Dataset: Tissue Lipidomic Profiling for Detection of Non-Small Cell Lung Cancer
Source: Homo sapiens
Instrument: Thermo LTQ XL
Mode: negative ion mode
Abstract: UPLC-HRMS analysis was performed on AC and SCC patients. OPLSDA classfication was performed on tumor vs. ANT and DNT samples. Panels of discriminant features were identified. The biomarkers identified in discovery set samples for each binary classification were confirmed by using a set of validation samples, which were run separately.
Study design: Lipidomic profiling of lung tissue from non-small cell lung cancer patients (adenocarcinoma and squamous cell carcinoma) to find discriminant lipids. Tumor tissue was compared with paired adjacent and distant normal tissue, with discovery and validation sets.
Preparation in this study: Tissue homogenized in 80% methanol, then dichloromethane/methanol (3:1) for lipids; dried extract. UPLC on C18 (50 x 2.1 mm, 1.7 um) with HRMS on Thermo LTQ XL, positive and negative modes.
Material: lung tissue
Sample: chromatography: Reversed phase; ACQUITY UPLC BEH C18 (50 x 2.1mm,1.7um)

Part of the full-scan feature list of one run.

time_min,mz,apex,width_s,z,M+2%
7.16,824.580,9.9e4,31,-,-
7.16,705.506,8.7e4,20,-,-
7.16,149.023,5.7e4,30,-,-
7.16,131.070,4.7e4,36,-,-
7.16,631.540,4.2e4,24,-,-
7.16,283.264,3.3e4,11,-,-
7.18,793.557,5.9e4,18,-,-
7.18,819.518,5.8e4,38,-,-
7.18,163.013,4.4e4,27,-,-
7.18,769.551,3.7e4,19,-,-
7.18,112.002,3.6e4,30,-,-
7.20,303.232,7.9e4,30,-,-
7.20,848.542,6.5e4,22,-,-
7.20,823.439,6.2e4,14,-,-
7.20,666.058,5.9e4,78,-,-
7.23,790.499,2.2e5,16,1,-
7.23,781.536,2.1e5,16,1,-
7.23,269.212,5.0e4,28,-,-
7.23,785.513,5.0e4,23,-,-
7.25,731.522,3.2e5,36,1,-
7.25,722.566,2.1e5,9,-,-
7.25,180.629,2.0e5,20,-,-
7.25,722.598,1.5e5,18,-,-
7.25,191.106,4.5e4,31,-,-
7.27,722.580,4.4e5,18,-,-
7.27,882.611,1.1e5,19,-,-
7.27,367.263,9.6e4,50,-,-
7.27,505.331,6.4e4,21,-,-
7.27,221.024,5.2e4,36,-,-
7.27,204.988,4.9e4,23,-,-
7.27,215.993,3.1e4,19,-,-
7.30,822.438,9.7e4,22,-,-
7.30,180.880,8.2e4,18,-,-
7.30,173.993,6.8e4,53,-,-
7.30,906.620,6.5e4,22,1,-
7.30,459.326,6.3e4,45,-,-
7.30,848.453,4.6e4,10,-,-
7.32,767.541,4.7e5,16,1,-
7.32,672.496,4.1e5,20,1,12
7.32,187.133,9.8e4,22,-,-
7.32,820.485,7.1e4,13,-,-
7.32,135.969,6.6e4,19,-,-
7.32,817.518,6.3e4,13,-,-
7.32,187.384,4.7e4,9,-,-
7.32,139.013,4.4e4,15,-,-
7.32,117.054,3.9e4,9,-,-
7.34,115.002,9.6e4,22,-,-
7.34,141.019,8.5e4,132,-,-
7.34,113.023,6.7e4,56,-,-
7.34,134.893,5.8e4,24,-,-
7.38,752.520,5.2e5,13,1,16
7.38,101.023,6.0e4,13,-,-
7.38,763.596,4.8e4,13,-,-
7.40,816.515,1.2e5,16,-,-
7.40,131.033,6.6e4,46,-,-
7.40,163.002,5.2e4,42,-,-
7.40,185.081,5.2e4,65,-,-
7.40,218.010,5.1e4,38,-,-
7.40,142.039,4.3e4,15,-,-
7.40,194.019,4.3e4,11,-,-
7.42,536.503,4.7e5,12,1,-
7.42,582.461,9.5e4,9,-,-
7.42,601.506,9.5e4,15,-,-
7.42,145.628,6.3e4,7,-,-
7.42,170.009,4.2e4,46,-,-
7.45,849.547,2.5e5,24,-,-
7.45,227.020,5.9e4,79,-,-
7.45,135.018,5.1e4,13,-,-
7.45,184.014,3.8e4,16,-,-
7.45,155.035,3.4e4,9,-,-
7.47,116.024,1.3e5,62,-,-
7.47,182.018,5.8e4,48,-,-
7.49,822.587,1.9e5,17,1,-
7.49,112.982,1.7e5,16,-,-
7.49,194.892,7.2e4,21,-,-
7.49,255.232,5.9e4,38,-,-
7.49,107.023,5.1e4,41,-,-
7.49,115.038,4.6e4,27,-,-
7.53,899.564,2.4e5,18,1,-
7.53,794.534,2.1e5,21,-,-
7.53,194.641,1.6e5,20,-,-
7.53,821.557,1.0e5,28,-,-
7.53,103.038,5.0e4,25,-,-
7.55,846.546,4.2e5,16,1,-
7.55,801.563,3.0e5,21,-,-
7.55,768.529,2.2e5,13,1,-
7.55,158.081,6.1e4,46,-,-
7.56,165.018,1.1e5,62,-,-
7.56,265.147,7.4e4,42,-,-
7.60,795.544,1.4e5,22,-,-
7.60,139.005,1.1e5,24,-,-
7.62,598.496,1.5e5,13,-,-
7.62,848.602,1.4e5,19,1,-
7.62,126.903,7.9e4,41,-,-
7.64,158.974,1.4e5,18,-,-
7.64,804.510,1.4e5,24,-,-
7.64,816.552,1.4e5,18,-,-
7.64,735.516,1.3e5,18,-,-
7.64,115.919,1.1e5,28,-,-
7.64,758.496,6.8e4,20,-,-
7.64,188.020,6.6e4,73,-,-
7.64,171.065,6.4e4,39,-,-
7.68,676.513,3.7e5,30,-,-
7.68,800.544,3.5e5,24,-,-
7.68,799.547,1.9e5,17,-,-
7.68,825.562,1.1e5,18,-,-
7.68,819.516,4.5e4,16,-,-
7.70,744.554,4.0e5,22,1,-
7.70,728.522,3.3e5,27,1,-
7.70,675.496,2.1e5,12,-,-
7.70,132.029,1.5e5,37,-,-
7.70,774.943,1.4e5,18,2,-
7.70,201.145,1.1e5,22,-,-
7.70,144.019,8.0e4,77,-,-
7.70,201.396,6.3e4,22,-,-
7.70,297.242,4.5e4,6,-,-
7.71,864.575,5.0e5,11,-,-
7.71,746.536,4.0e5,9,-,-
7.71,824.544,2.4e5,16,-,-
7.71,115.002,1.8e5,46,-,-
7.71,754.538,8.7e4,22,-,-
7.71,875.565,7.4e4,16,-,-
7.71,175.025,6.7e4,13,-,-
7.71,158.035,6.2e4,37,-,-
7.71,139.013,6.0e4,13,-,-
7.71,171.030,3.9e4,18,-,-
7.75,796.546,2.2e5,17,1,-
7.75,804.654,2.2e5,22,-,-
7.75,677.517,2.0e5,18,-,-
7.75,922.576,1.4e5,10,-,-
7.75,702.543,1.1e5,10,-,-
7.75,698.909,5.4e4,44,-,-
7.75,213.649,3.3e4,13,-,-
7.77,146.044,8.0e4,50,-,-
7.77,1154.734,4.8e4,9,2,-
7.79,827.626,3.7e5,22,1,17
7.79,775.946,8.4e4,18,-,-
7.79,136.861,4.6e4,41,-,-
7.83,836.580,5.9e4,14,-,-
7.83,653.506,4.5e4,12,-,-
7.84,928.591,1.3e5,19,1,-
7.84,134.016,1.0e5,31,-,-
7.84,923.582,6.1e4,18,-,-
7.84,862.594,4.6e4,23,-,-
7.84,137.034,4.1e4,37,-,-
7.84,186.030,3.9e4,27,-,-
7.84,625.515,2.9e4,14,-,-
7.86,106.003,1.0e5,127,-,-
7.86,826.596,7.6e4,9,-,-
7.86,130.049,4.4e4,44,-,-
7.90,853.642,4.4e5,33,1,-
7.92,179.055,4.8e4,45,-,-
7.92,201.112,4.4e4,11,-,-
7.92,197.009,4.2e4,43,-,-
7.92,213.988,4.2e4,57,-,-
7.92,598.517,3.1e4,7,-,-
7.94,201.988,5.8e4,60,-,-
7.94,122.032,3.9e4,5,-,-
7.94,149.045,3.0e4,13,-,-
7.94,151.038,2.9e4,18,-,-
7.97,761.513,1.9e5,32,-,-
7.97,571.496,7.3e4,13,-,-
7.97,131.070,4.9e4,45,-,-
7.97,749.572,4.9e4,21,-,-
7.97,907.624,4.5e4,13,-,-
7.97,166.014,3.6e4,19,-,-
7.99,812.579,2.0e5,30,1,-
7.99,134.016,6.6e4,26,-,-
7.99,154.013,3.6e4,46,-,-
7.99,140.034,3.5e4,9,-,-
8.01,818.569,7.6e4,38,1,-
8.01,147.028,5.9e4,22,-,-
8.01,109.003,5.9e4,19,-,-
8.01,769.500,3.1e4,12,-,-
8.05,830.674,1.5e5,18,-,-
8.05,148.014,7.9e4,55,-,-
8.05,235.925,7.1e4,14,-,-
8.05,207.649,6.5e4,24,-,-
8.05,749.578,6.4e4,33,-,-
8.05,786.561,6.0e4,9,-,-
8.05,107.023,5.1e4,45,-,-
8.05,762.512,4.9e4,13,-,-
8.05,169.086,4.5e4,12,-,-
8.05,162.981,4.4e4,43,-,-
8.05,193.014,4.2e4,8,-,-
8.05,167.035,3.0e4,33,-,-
8.05,166.024,2.9e4,30,-,-
8.06,176.009,1.1e5,300,-,-
8.06,820.561,9.0e4,25,-,-
8.06,874.616,8.1e4,14,1,-
8.06,157.014,5.5e4,39,-,-
8.06,149.023,4.5e4,29,-,-
8.06,127.972,4.3e4,32,-,-
8.06,906.621,3.8e4,15,-,-
8.06,193.034,3.2e4,18,-,-
8.08,858.612,2.9e5,22,-,-
8.08,157.049,5.7e4,34,-,-
8.08,115.038,5.1e4,36,-,-
8.08,142.040,4.6e4,16,-,-
8.08,150.990,4.5e4,34,-,-
